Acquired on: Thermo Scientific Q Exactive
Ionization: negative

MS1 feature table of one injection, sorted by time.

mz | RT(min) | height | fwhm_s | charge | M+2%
145.087 | 3.97 | 1.2e5 | 15 | - | -
100.946 | 3.97 | 9.8e4 | 15 | - | -
141.046 | 3.97 | 5.3e4 | 15 | - | -
102.028 | 3.97 | 4.5e4 | 29 | - | -
145.050 | 3.97 | 4.2e4 | 40 | - | -
213.964 | 3.97 | 4.2e4 | 8 | - | -
87.003 | 3.97 | 4.0e4 | 13 | - | -
149.010 | 3.97 | 4.0e4 | 17 | - | -
250.055 | 3.97 | 3.8e4 | 30 | - | -
187.098 | 3.98 | 1.2e5 | 19 | - | -
168.065 | 3.98 | 6.7e4 | 6 | - | -
279.164 | 3.98 | 6.7e4 | 14 | - | -
163.113 | 3.98 | 4.3e4 | 24 | - | -
162.056 | 3.99 | 3.1e5 | 10 | - | -
298.943 | 3.99 | 2.8e5 | 15 | - | -
512.269 | 3.99 | 1.6e5 | 8 | 1 | -
161.036 | 3.99 | 8.0e4 | 14 | - | -
181.992 | 3.99 | 7.6e4 | 20 | - | -
249.088 | 3.99 | 6.6e4 | 8 | - | -
243.054 | 3.99 | 6.2e4 | 6 | - | -
133.992 | 3.99 | 4.3e4 | 9 | - | -
162.002 | 3.99 | 4.2e4 | 7 | - | -
283.228 | 3.99 | 4.1e4 | 8 | - | -
214.109 | 4.00 | 2.3e5 | 7 | - | -
110.976 | 4.00 | 1.3e5 | 10 | - | -
365.118 | 4.00 | 1.2e5 | 9 | 1 | -
309.175 | 4.00 | 1.1e5 | 18 | - | -
167.035 | 4.00 | 9.4e4 | 14 | - | -
108.046 | 4.00 | 6.0e4 | 14 | - | -
401.095 | 4.00 | 5.3e4 | 5 | - | -
123.045 | 4.00 | 5.1e4 | 20 | - | -
205.062 | 4.00 | 4.8e4 | 7 | - | -
153.031 | 4.00 | 4.5e4 | 10 | - | -
185.028 | 4.00 | 4.0e4 | 12 | - | -
297.244 | 4.01 | 4.2e5 | 10 | 1 | -
98.949 | 4.01 | 2.8e5 | 17 | - | -
132.082 | 4.01 | 2.0e5 | 7 | - | -
84.009 | 4.01 | 1.7e5 | 9 | - | -
203.083 | 4.01 | 1.4e5 | 7 | - | -
108.022 | 4.01 | 1.2e5 | 13 | - | -
248.080 | 4.01 | 1.2e5 | 10 | - | -
173.004 | 4.01 | 1.2e5 | 11 | - | -
143.061 | 4.01 | 9.3e4 | 13 | - | -
215.119 | 4.01 | 8.3e4 | 8 | - | -
329.153 | 4.01 | 7.1e4 | 7 | - | -
241.039 | 4.01 | 6.2e4 | 6 | - | -
147.012 | 4.01 | 6.0e4 | 16 | - | -
463.284 | 4.01 | 5.9e4 | 6 | - | -
135.945 | 4.01 | 4.8e4 | 10 | - | -
319.241 | 4.01 | 4.4e4 | 5 | - | -
321.211 | 4.01 | 4.4e4 | 14 | - | -
337.206 | 4.01 | 4.2e4 | 12 | - | -
173.072 | 4.04 | 3.0e5 | 6 | - | -
393.278 | 4.04 | 2.5e5 | 9 | 1 | 30
185.155 | 4.04 | 2.5e5 | 7 | 1 | -
327.077 | 4.04 | 1.8e5 | 9 | - | -
365.247 | 4.04 | 1.6e5 | 9 | - | -
97.965 | 4.04 | 1.6e5 | 4 | - | -
295.228 | 4.04 | 1.4e5 | 8 | - | -
201.103 | 4.04 | 1.0e5 | 6 | - | -
191.980 | 4.04 | 9.7e4 | 6 | - | -
248.033 | 4.04 | 9.4e4 | 5 | - | -
367.244 | 4.04 | 9.2e4 | 9 | - | -
372.304 | 4.04 | 9.2e4 | 8 | - | -
300.114 | 4.04 | 8.9e4 | 5 | - | -
131.071 | 4.04 | 8.2e4 | 14 | - | -
124.984 | 4.04 | 7.1e4 | 5 | - | -
144.035 | 4.04 | 6.5e4 | 6 | - | -
291.210 | 4.04 | 5.8e4 | 4 | - | -
117.046 | 4.04 | 5.4e4 | 12 | - | -
202.072 | 4.04 | 4.4e4 | 6 | - | -
263.129 | 4.04 | 4.2e4 | 5 | - | -
217.062 | 4.06 | 4.2e5 | 6 | - | -
369.068 | 4.06 | 3.8e5 | 6 | - | -
289.102 | 4.06 | 2.5e5 | 6 | - | -
254.023 | 4.06 | 1.7e5 | 6 | - | -
165.019 | 4.06 | 1.7e5 | 10 | - | -
299.259 | 4.06 | 1.6e5 | 7 | - | -
158.127 | 4.06 | 1.5e5 | 9 | - | -
131.038 | 4.06 | 1.3e5 | 7 | - | -
200.093 | 4.06 | 1.2e5 | 4 | - | -
118.066 | 4.06 | 9.3e4 | 11 | - | -
227.166 | 4.06 | 8.7e4 | 6 | - | -
241.181 | 4.06 | 8.0e4 | 7 | - | -
279.160 | 4.06 | 7.1e4 | 6 | - | -
212.129 | 4.06 | 6.4e4 | 5 | - | -
254.070 | 4.06 | 5.9e4 | 5 | - | -
158.028 | 4.06 | 5.2e4 | 5 | - | -
255.197 | 4.06 | 4.9e4 | 6 | - | -
117.983 | 4.06 | 4.7e4 | 13 | - | -
116.051 | 4.09 | 3.8e5 | 7 | - | -
250.049 | 4.09 | 3.7e5 | 4 | - | -
136.040 | 4.09 | 3.0e5 | 9 | - | -
255.055 | 4.09 | 2.7e5 | 6 | - | -
93.035 | 4.09 | 2.4e5 | 13 | - | -
162.020 | 4.09 | 2.3e5 | 7 | - | -
188.035 | 4.09 | 2.2e5 | 9 | - | -
409.093 | 4.09 | 1.7e5 | 6 | - | -
149.061 | 4.09 | 1.7e5 | 7 | - | -
156.030 | 4.09 | 1.7e5 | 6 | - | -
217.043 | 4.09 | 1.7e5 | 4 | - | -
271.228 | 4.09 | 1.5e5 | 7 | - | -
165.056 | 4.09 | 1.5e5 | 6 | - | -
218.094 | 4.09 | 9.5e4 | 23 | - | -
213.150 | 4.09 | 9.4e4 | 7 | - | -
231.066 | 4.09 | 8.3e4 | 6 | - | -
150.056 | 4.09 | 8.0e4 | 11 | - | -
257.052 | 4.09 | 7.8e4 | 7 | - | -
185.118 | 4.09 | 7.7e4 | 9 | - | -
243.028 | 4.09 | 7.5e4 | 6 | - | -
92.051 | 4.09 | 7.4e4 | 7 | - | -
199.134 | 4.09 | 7.4e4 | 9 | - | -
311.223 | 4.09 | 7.3e4 | 6 | - | -
227.129 | 4.09 | 6.4e4 | 7 | - | -
187.055 | 4.09 | 5.9e4 | 7 | - | -
264.088 | 4.09 | 5.5e4 | 8 | - | -
381.192 | 4.09 | 4.7e4 | 6 | - | -
313.239 | 4.09 | 4.4e4 | 14 | - | -
285.207 | 4.09 | 4.3e4 | 8 | - | -
239.129 | 4.09 | 4.2e4 | 18 | - | -
189.067 | 4.09 | 4.0e4 | 14 | - | -
248.980 | 4.11 | 4.2e5 | 9 | - | -
329.483 | 4.11 | 3.6e5 | 6 | - | -
301.983 | 4.11 | 3.4e5 | 9 | - | -
125.946 | 4.11 | 3.3e5 | 9 | - | -
123.949 | 4.11 | 3.2e5 | 9 | - | -
219.078 | 4.11 | 3.2e5 | 7 | - | -
303.980 | 4.11 | 3.1e5 | 7 | - | -
762.509 | 4.11 | 3.1e5 | 7 | 1 | 26
247.120 | 4.11 | 3.0e5 | 7 | - | -
328.485 | 4.11 | 3.0e5 | 7 | - | -
195.089 | 4.11 | 2.8e5 | 6 | - | -
250.977 | 4.11 | 2.7e5 | 9 | - | -
330.482 | 4.11 | 2.6e5 | 6 | - | -
199.970 | 4.11 | 2.4e5 | 9 | - | -
356.983 | 4.11 | 2.3e5 | 6 | - | -
738.509 | 4.11 | 2.3e5 | 7 | 1 | -
246.983 | 4.11 | 2.2e5 | 9 | - | -
462.990 | 4.11 | 2.2e5 | 9 | 1 | 76
171.103 | 4.11 | 2.1e5 | 13 | - | -
355.985 | 4.11 | 2.1e5 | 6 | - | -
354.986 | 4.11 | 2.0e5 | 6 | - | -
299.986 | 4.11 | 2.0e5 | 7 | - | -
196.062 | 4.11 | 1.9e5 | 6 | - | -
106.923 | 4.11 | 1.9e5 | 9 | - | -
154.051 | 4.11 | 1.8e5 | 6 | - | -
165.078 | 4.11 | 1.8e5 | 7 | - | -
108.920 | 4.11 | 1.7e5 | 9 | - | -
283.097 | 4.11 | 1.6e5 | 6 | - | -
124.040 | 4.11 | 1.6e5 | 7 | - | -
790.540 | 4.11 | 1.5e5 | 7 | 1 | -
331.480 | 4.11 | 1.5e5 | 6 | - | -
327.486 | 4.11 | 1.5e5 | 6 | - | -
305.977 | 4.11 | 1.2e5 | 7 | - | -
127.944 | 4.11 | 1.0e5 | 9 | - | -
409.987 | 4.11 | 1.0e5 | 7 | - | -
184.062 | 4.11 | 1.0e5 | 6 | - | -
279.099 | 4.11 | 1.0e5 | 6 | - | -
91.967 | 4.11 | 9.9e4 | 7 | - | -
140.035 | 4.11 | 9.9e4 | 6 | - | -
351.218 | 4.11 | 9.5e4 | 9 | - | -
137.083 | 4.11 | 9.4e4 | 7 | - | -
183.041 | 4.11 | 9.3e4 | 4 | - | -
324.136 | 4.11 | 9.0e4 | 10 | - | -
263.115 | 4.11 | 8.8e4 | 6 | - | -
515.993 | 4.11 | 8.7e4 | 7 | - | -
267.091 | 4.11 | 8.6e4 | 7 | - | -
128.072 | 4.11 | 8.2e4 | 10 | - | -
358.980 | 4.11 | 8.2e4 | 6 | - | -
299.092 | 4.11 | 8.1e4 | 6 | - | -
170.046 | 4.11 | 7.5e4 | 6 | - | -
155.083 | 4.11 | 7.5e4 | 7 | - | -
252.974 | 4.11 | 7.4e4 | 9 | - | -
116.080 | 4.11 | 6.9e4 | 16 | - | -
517.990 | 4.11 | 6.8e4 | 7 | - | -
407.990 | 4.11 | 6.5e4 | 9 | - | -
110.917 | 4.11 | 5.8e4 | 7 | - | -
184.052 | 4.11 | 5.7e4 | 9 | - | -
187.134 | 4.11 | 4.9e4 | 7 | - | -
178.051 | 4.11 | 4.7e4 | 10 | - | -
411.984 | 4.11 | 4.6e4 | 6 | - | -
327.218 | 4.11 | 4.2e4 | 6 | - | -
111.009 | 4.11 | 4.1e4 | 13 | - | -
333.111 | 4.11 | 3.9e4 | 6 | - | -
816.532 | 4.13 | 3.6e5 | 9 | 1 | 24
844.563 | 4.13 | 3.5e5 | 9 | 1 | 24
71.014 | 4.13 | 2.0e5 | 31 | - | -
840.533 | 4.13 | 1.9e5 | 7 | 1 | 23
864.577 | 4.13 | 9.5e4 | 7 | 1 | -
714.509 | 4.13 | 7.5e4 | 7 | - | -
868.564 | 4.13 | 7.3e4 | 9 | 1 | -
742.540 | 4.13 | 5.8e4 | 7 | - | -
892.607 | 4.13 | 5.0e4 | 7 | - | -
868.608 | 4.16 | 1.9e5 | 10 | 1 | -
840.577 | 4.16 | 1.7e5 | 7 | 1 | -
342.080 | 4.16 | 9.9e4 | 10 | - | -
102.064 | 4.16 | 4.0e4 | 124 | - | -
193.108 | 4.18 | 1.3e5 | 6 | - | -
172.958 | 4.18 | 4.9e4 | 32 | - | -
219.176 | 4.21 | 3.8e5 | 65 | 1 | -
792.532 | 4.21 | 2.4e5 | 10 | 1 | 22
179.038 | 4.21 | 2.0e5 | 63 | - | -
187.051 | 4.21 | 2.0e5 | 7 | - | -
816.576 | 4.21 | 1.6e5 | 10 | 1 | 29
820.563 | 4.21 | 1.2e5 | 12 | 1 | 26
95.980 | 4.21 | 9.4e4 | 24 | - | -
844.608 | 4.21 | 8.7e4 | 10 | 1 | -
96.977 | 4.21 | 6.1e4 | 25 | - | -
166.984 | 4.21 | 4.5e4 | 38 | - | -
92.957 | 4.21 | 4.1e4 | 16 | - | -
136.892 | 4.23 | 3.1e5 | 19 | - | -
208.935 | 4.23 | 2.9e5 | 37 | - | -
76.970 | 4.23 | 1.8e5 | 22 | - | -
216.078 | 4.23 | 1.2e5 | 40 | - | -
210.932 | 4.23 | 1.2e5 | 34 | - | -
135.895 | 4.23 | 1.1e5 | 19 | - | -
250.982 | 4.23 | 5.3e4 | 18 | - | -
132.900 | 4.23 | 4.9e4 | 16 | - | -
91.030 | 4.23 | 4.8e4 | 34 | - | -
107.036 | 4.23 | 4.8e4 | 12 | - | -
194.906 | 4.23 | 4.2e4 | 21 | - | -
97.965 | 4.23 | 4.2e4 | 19 | - | -
314.906 | 4.23 | 3.9e4 | 103 | - | -
137.892 | 4.23 | 3.8e4 | 16 | - | -
312.909 | 4.26 | 9.9e4 | 24 | - | -
171.004 | 4.26 | 9.6e4 | 52 | - | -
329.923 | 4.26 | 7.8e4 | 16 | - | -
150.887 | 4.26 | 7.0e4 | 13 | - | -
175.001 | 4.26 | 6.2e4 | 166 | - | -
220.971 | 4.26 | 4.2e4 | 52 | - | -
236.033 | 4.26 | 4.0e4 | 13 | - | -
156.999 | 4.26 | 3.9e4 | 62 | - | -
330.919 | 4.28 | 3.5e5 | 16 | 1 | 37
181.062 | 4.28 | 2.7e5 | 7 | - | -
258.921 | 4.28 | 2.1e5 | 18 | - | -
276.932 | 4.28 | 1.1e5 | 16 | - | -
252.942 | 4.28 | 1.1e5 | 100 | - | -
252.055 | 4.28 | 1.0e5 | 41 | - | -
276.978 | 4.28 | 1.0e5 | 15 | - | -
119.947 | 4.28 | 7.4e4 | 15 | - | -
152.884 | 4.28 | 6.3e4 | 18 | - | -
156.001 | 4.28 | 5.9e4 | 55 | - | -
254.939 | 4.28 | 4.0e4 | 62 | - | -
92.899 | 4.28 | 4.0e4 | 37 | - | -
278.975 | 4.28 | 3.7e4 | 15 | - | -
98.967 | 4.31 | 2.5e5 | 46 | - | -
116.004 | 4.31 | 1.9e5 | 52 | - | -
173.004 | 4.31 | 1.8e5 | 56 | - | -
224.008 | 4.31 | 1.5e5 | 57 | - | -
128.999 | 4.31 | 1.4e5 | 40 | - | -
118.001 | 4.31 | 1.2e5 | 49 | - | -
222.011 | 4.31 | 1.1e5 | 66 | - | -
226.005 | 4.31 | 7.4e4 | 60 | - | -
202.929 | 4.31 | 6.2e4 | 43 | - | -
257.925 | 4.31 | 5.3e4 | 16 | - | -
174.964 | 4.33 | 5.6e4 | 55 | - | -
183.999 | 4.33 | 5.1e4 | 55 | - | -
237.003 | 4.33 | 4.7e4 | 66 | - | -
130.060 | 4.33 | 4.1e4 | 28 | - | -
169.007 | 4.38 | 9.4e4 | 66 | - | -
182.003 | 4.38 | 4.7e4 | 146 | - | -
172.088 | 4.40 | 1.8e5 | 38 | - | -
200.932 | 4.40 | 1.2e5 | 60 | - | -
198.935 | 4.40 | 8.9e4 | 63 | - | -
92.025 | 4.43 | 3.8e4 | 22 | - | -
80.965 | 4.45 | 3.8e4 | 143 | - | -
124.052 | 4.53 | 2.2e5 | 10 | - | -
205.062 | 4.60 | 3.4e5 | 10 | 1 | -
187.051 | 4.60 | 1.1e5 | 10 | - | -
241.039 | 4.60 | 6.3e4 | 9 | - | -
158.127 | 4.60 | 5.5e4 | 59 | - | -
148.040 | 4.63 | 3.5e5 | 114 | 1 | -
109.041 | 4.67 | 1.7e5 | 43 | - | -
118.970 | 4.70 | 4.1e4 | 132 | - | -
136.040 | 4.72 | 5.9e4 | 18 | - | -
158.046 | 4.87 | 2.4e5 | 13 | - | -
371.102 | 4.92 | 8.5e4 | 24 | - | -
305.115 | 4.92 | 4.9e4 | 21 | - | -
335.125 | 4.94 | 1.9e5 | 24 | 1 | -
184.062 | 4.94 | 8.1e4 | 25 | - | -
514.285 | 5.14 | 5.2e4 | 57 | - | -
257.068 | 5.17 | 5.7e4 | 12 | - | -
173.004 | 5.24 | 1.3e5 | 19 | - | -
328.479 | 5.24 | 3.8e4 | 19 | - | -
885.550 | 5.34 | 1.4e5 | 77 | 1 | -
106.041 | 5.39 | 3.3e5 | 7 | - | -
676.002 | 5.46 | 4.3e4 | 57 | - | -
705.499 | 5.46 | 4.2e4 | 44 | - | -
704.500 | 5.46 | 4.1e4 | 57 | - | -
876.004 | 5.46 | 3.8e4 | 13 | - | -
800.009 | 5.48 | 4.0e4 | 22 | - | -
301.108 | 5.51 | 8.8e4 | 25 | - | -
642.995 | 5.51 | 4.4e4 | 22 | - | -
179.038 | 5.56 | 7.3e4 | 56 | - | -
929.007 | 5.63 | 4.4e4 | 9 | - | -
916.512 | 5.63 | 4.4e4 | 20 | - | -
981.344 | 5.63 | 4.1e4 | 26 | - | -
755.507 | 5.63 | 4.1e4 | 67 | - | -
333.110 | 5.65 | 4.1e4 | 38 | - | -
978.682 | 5.68 | 4.0e4 | 20 | - | -
335.125 | 5.73 | 1.6e5 | 31 | 1 | -
408.655 | 5.73 | 5.0e4 | 20 | - | -
371.102 | 5.77 | 9.4e4 | 31 | - | -
141.030 | 5.80 | 5.2e4 | 29 | - | -
143.028 | 5.80 | 4.9e4 | 15 | - | -
759.500 | 5.80 | 4.8e4 | 54 | - | -
604.332 | 5.80 | 4.5e4 | 12 | - | -
593.501 | 5.82 | 6.3e4 | 64 | - | -
729.004 | 5.82 | 5.8e4 | 56 | - | -
392.319 | 5.90 | 4.0e4 | 10 | - | -
691.339 | 5.90 | 3.8e4 | 10 | - | -
549.331 | 5.94 | 5.0e4 | 20 | - | -
499.324 | 5.94 | 4.4e4 | 23 | - | -
572.990 | 5.97 | 6.6e4 | 69 | - | -
494.484 | 5.97 | 4.5e4 | 38 | - | -
589.992 | 5.99 | 4.3e4 | 26 | - | -
220.179 | 5.99 | 3.9e4 | 12 | - | -
703.502 | 6.02 | 5.1e4 | 48 | - | -
372.304 | 6.04 | 7.5e4 | 129 | - | -
839.504 | 6.04 | 5.9e4 | 9 | - | -
331.961 | 6.04 | 3.9e4 | 13 | - | -
650.498 | 6.04 | 3.8e4 | 9 | - | -
594.499 | 6.06 | 1.2e5 | 115 | - | -
982.011 | 6.06 | 5.2e4 | 29 | - | -
622.665 | 6.06 | 4.9e4 | 14 | - | -
799.343 | 6.06 | 4.9e4 | 54 | - | -
948.006 | 6.09 | 5.7e4 | 35 | - | -
918.509 | 6.09 | 5.2e4 | 71 | - | -
945.510 | 6.11 | 5.7e4 | 16 | - | -
764.008 | 6.11 | 5.4e4 | 42 | - | -
944.511 | 6.11 | 4.4e4 | 29 | - | -
756.505 | 6.14 | 6.3e4 | 88 | - | -
927.676 | 6.14 | 6.3e4 | 56 | - | -
511.999 | 6.14 | 3.8e4 | 51 | - | -
821.004 | 6.16 | 4.1e4 | 11 | - | -
180.947 | 6.16 | 4.0e4 | 71 | - | -
928.342 | 6.18 | 6.0e4 | 16 | - | -
566.999 | 6.18 | 5.4e4 | 69 | - | -
838.340 | 6.18 | 4.3e4 | 29 | - | -
818.342 | 6.18 | 4.2e4 | 23 | - | -
106.041 | 6.21 | 2.4e5 | 6 | - | -
227.087 | 6.23 | 7.2e4 | 19 | - | -
820.338 | 6.23 | 6.4e4 | 59 | - | -
942.681 | 6.23 | 4.3e4 | 24 | - | -
249.978 | 6.23 | 3.8e4 | 14 | - | -
498.657 | 6.26 | 4.4e4 | 19 | - | -
167.998 | 6.28 | 6.4e4 | 29 | - | -
168.136 | 6.30 | 9.2e4 | 47 | - | -
205.039 | 6.30 | 5.2e4 | 30 | - | -
440.482 | 6.30 | 4.4e4 | 30 | - | -
549.331 | 6.33 | 5.0e4 | 9 | - | -
122.061 | 6.35 | 4.2e5 | 47 | - | -
108.046 | 6.35 | 1.4e5 | 42 | - | -
732.000 | 6.35 | 1.2e5 | 32 | 1 | -
925.013 | 6.35 | 7.2e4 | 43 | - | -
757.503 | 6.35 | 7.0e4 | 56 | - | -
643.661 | 6.37 | 7.2e4 | 23 | - | -
819.673 | 6.37 | 7.2e4 | 52 | - | -
916.512 | 6.37 | 4.7e4 | 34 | - | -
929.007 | 6.37 | 4.7e4 | 36 | - | -
499.989 | 6.37 | 4.1e4 | 10 | - | -
149.997 | 6.40 | 3.9e4 | 17 | - | -
161.047 | 6.42 | 8.3e4 | 29 | - | -
925.678 | 6.42 | 7.4e4 | 49 | - | -
981.344 | 6.42 | 6.3e4 | 32 | - | -
207.044 | 6.42 | 6.2e4 | 39 | - | -
379.491 | 6.42 | 3.9e4 | 11 | - | -
758.502 | 6.45 | 6.0e4 | 71 | - | -
497.992 | 6.45 | 5.1e4 | 10 | - | -
821.004 | 6.45 | 5.0e4 | 10 | - | -
703.502 | 6.45 | 4.9e4 | 11 | - | -
183.061 | 6.47 | 2.5e5 | 50 | - | -
495.662 | 6.47 | 7.3e4 | 30 | - | -
323.011 | 6.47 | 4.7e4 | 49 | - | -
248.080 | 6.47 | 4.4e4 | 62 | - | -
111.020 | 6.47 | 4.3e4 | 30 | - | -
106.041 | 6.49 | 2.7e5 | 11 | - | -
834.012 | 6.49 | 1.2e5 | 47 | - | -
393.278 | 6.49 | 1.0e5 | 123 | - | -
838.339 | 6.49 | 6.9e4 | 21 | - | -
447.985 | 6.49 | 6.3e4 | 65 | - | -
624.662 | 6.49 | 5.5e4 | 55 | - | -
219.141 | 6.49 | 5.2e4 | 47 | - | -
890.510 | 6.49 | 5.1e4 | 9 | - | -
243.082 | 6.52 | 1.3e5 | 62 | - | -
215.071 | 6.52 | 9.9e4 | 21 | - | -
89.043 | 6.52 | 6.2e4 | 42 | - | -
946.674 | 6.52 | 5.4e4 | 33 | - | -
330.980 | 6.52 | 5.0e4 | 49 | - | -
696.998 | 6.52 | 4.3e4 | 14 | - | -
183.999 | 6.52 | 4.3e4 | 13 | - | -
623.330 | 6.54 | 8.0e4 | 65 | - | -
944.510 | 6.54 | 7.4e4 | 9 | - | -
620.003 | 6.54 | 6.4e4 | 97 | - | -
876.004 | 6.54 | 5.9e4 | 85 | - | -
799.342 | 6.54 | 5.5e4 | 16 | - | -
467.982 | 6.54 | 4.5e4 | 20 | - | -
293.176 | 6.57 | 1.4e5 | 40 | - | -
202.058 | 6.57 | 7.1e4 | 16 | - | -
819.007 | 6.57 | 6.2e4 | 42 | - | -
